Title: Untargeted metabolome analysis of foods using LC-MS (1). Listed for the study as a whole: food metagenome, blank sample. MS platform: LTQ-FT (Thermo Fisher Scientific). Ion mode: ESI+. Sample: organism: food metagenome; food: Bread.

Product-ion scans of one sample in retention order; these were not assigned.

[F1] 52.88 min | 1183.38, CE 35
[900.843, 100]
[958.007, 39]
[654.018, 30]
[1063.743, 28]
[898.911, 27]
[791.603, 22]
[762.219, 20]
[589.220, 20]
[675.834, 18]
[1062.611, 14]
[941.831, 9]
[905.481, 8]

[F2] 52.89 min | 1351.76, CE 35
[1333.981, 100]
[1328.520, 59]
[978.556, 37]
[1278.437, 35]
[1317.372, 29]
[1295.754, 29]
[1333.370, 27]
[1190.557, 26]
[702.294, 26]
[923.299, 26]
[1290.089, 24]
[829.584, 22]
[1254.097, 20]
[1285.213, 20]
[1222.181, 20]
[634.432, 20]
[1294.544, 18]
[663.548, 18]
[1231.245, 17]
[1214.802, 17]
[1244.917, 16]
[1230.638, 16]

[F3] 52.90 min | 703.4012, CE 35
[685.347, 100]
[457.385, 29]
[667.424, 23]
[487.443, 22]
[649.445, 6]
[523.348, 6]
[505.288, 4]
[541.460, 4]
[674.212, 2]
[469.287, 2]
[692.108, 2]
[677.468, 1]
[451.390, 1]
[688.596, 1]

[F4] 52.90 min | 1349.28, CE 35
[1271.270, 100]
[1282.740, 51]
[1246.012, 45]
[1195.458, 42]
[1219.913, 38]
[1001.932, 33]
[1187.088, 32]
[1238.294, 32]
[438.364, 23]
[1178.121, 22]
[1063.496, 22]
[988.567, 20]
[1243.756, 19]
[1132.883, 18]
[905.473, 16]
[817.289, 15]
[1280.016, 13]
[1027.099, 13]
[1205.507, 12]
[527.244, 10]
[726.260, 10]
[1104.997, 9]

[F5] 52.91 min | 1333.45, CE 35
[1287.749, 100]
[1315.102, 92]
[1255.219, 61]
[1143.910, 44]
[1312.223, 38]
[1252.758, 23]
[1256.888, 19]
[522.846, 10]
[1099.606, 9]
[1194.872, 6]
[978.832, 5]

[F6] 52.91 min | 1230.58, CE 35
[1138.314, 100]
[915.308, 67]
[666.666, 38]
[568.296, 28]
[1205.681, 18]
[1202.666, 14]
[994.447, 7]

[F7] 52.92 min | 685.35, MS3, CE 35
[457.477, 100]
[487.348, 51]
[667.522, 39]
[523.306, 18]
[439.413, 17]
[649.469, 11]
[469.470, 4]
[451.043, 4]
[382.533, 3]
[379.477, 2]
[521.183, 2]
[488.051, 2]
[505.756, 2]
[391.406, 1]

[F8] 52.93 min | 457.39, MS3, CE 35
[439.381, 100]
[344.309, 3]
[220.254, 1]

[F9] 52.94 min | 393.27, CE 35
[375.338, 100]
[357.308, 20]
[358.223, 2]
[328.191, 1]

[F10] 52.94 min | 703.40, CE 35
[685.486, 100]
[457.361, 30]
[667.252, 19]
[487.323, 17]
[541.337, 10]
[649.304, 8]
[523.385, 7]
[684.883, 6]
[469.308, 4]
[505.330, 3]
[247.186, 2]
[439.476, 1]
[625.138, 1]

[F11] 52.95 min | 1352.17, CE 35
[1318.854, 100]
[1243.986, 96]
[1234.961, 91]
[1245.038, 70]
[1253.628, 65]
[1287.613, 48]
[852.402, 48]
[1278.487, 46]
[1315.064, 44]
[923.577, 37]
[1280.862, 37]
[1138.746, 33]
[967.643, 32]
[1285.144, 31]
[1220.470, 29]
[1152.229, 29]
[1249.387, 29]
[1017.982, 26]
[1229.570, 25]
[1231.879, 25]
[905.592, 24]
[1301.305, 24]

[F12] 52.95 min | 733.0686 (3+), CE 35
[1982.797, 100]
[1987.005, 27]
[1897.200, 27]
[1943.071, 21]
[827.473, 15]
[1032.646, 15]
[1901.195, 13]
[1992.637, 12]
[929.893, 10]
[1873.301, 9]
[1370.638, 8]
[1915.395, 8]
[685.819, 7]
[1932.374, 7]
[1950.257, 7]
[1957.939, 6]
[1929.790, 5]
[1934.365, 5]
[646.104, 5]
[841.025, 5]
[1972.374, 5]
[1918.299, 4]
